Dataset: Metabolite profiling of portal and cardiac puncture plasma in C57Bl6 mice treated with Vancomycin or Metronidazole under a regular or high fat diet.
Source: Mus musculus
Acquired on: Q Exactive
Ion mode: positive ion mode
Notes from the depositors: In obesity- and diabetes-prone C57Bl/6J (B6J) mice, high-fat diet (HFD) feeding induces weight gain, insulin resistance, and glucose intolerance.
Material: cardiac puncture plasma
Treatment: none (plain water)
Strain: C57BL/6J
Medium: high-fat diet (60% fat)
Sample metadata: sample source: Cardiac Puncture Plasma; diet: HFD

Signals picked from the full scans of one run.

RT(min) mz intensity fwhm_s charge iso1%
3.57 211.188 1.0e6 14 - -
3.60 160.054 4.6e5 14 - -
3.60 211.070 2.8e5 15 - -
3.60 131.056 2.7e5 8 - -
3.61 188.066 6.1e5 16 1 8
3.61 156.039 2.1e5 16 - -
3.61 181.032 6.0e5 11 1 5
3.61 199.045 1.7e5 15 - -
3.62 79.021 3.9e5 21 - -
3.62 231.071 9.6e5 16 - -
3.62 338.176 2.3e5 12 - -
3.63 157.071 1.9e5 15 - -
3.64 160.047 1.7e5 13 - -
3.64 116.045 2.6e6 14 - -
3.64 131.056 3.0e5 5 - -
3.66 129.065 5.3e5 5 - -
3.66 121.067 2.5e5 12 - -
3.68 216.122 3.3e5 13 - -
3.68 176.037 2.4e5 13 - -
3.69 218.137 2.4e5 12 1 16
3.70 129.065 7.0e5 3 - -
3.71 275.104 2.1e5 17 - -
3.72 240.034 2.6e5 12 - -
3.72 292.122 1.9e5 11 - -
3.72 247.091 1.1e6 18 - -
3.72 115.050 6.8e5 18 - -
3.72 307.133 2.8e5 11 - -
3.73 293.119 3.1e5 13 - -
3.73 310.145 1.0e6 13 1 11
3.73 123.058 2.7e5 9 - -
3.73 124.058 2.5e6 11 - -
3.73 308.129 5.2e5 10 - -
3.73 413.122 5.1e5 13 - -
3.74 414.118 6.1e5 13 - -
3.75 238.144 2.0e5 8 - -
3.75 309.149 5.8e5 12 - -
3.75 123.059 3.0e5 11 - -
3.76 210.113 2.6e6 8 1 6
3.76 193.087 2.0e6 8 1 7
3.76 192.090 5.1e5 7 - -
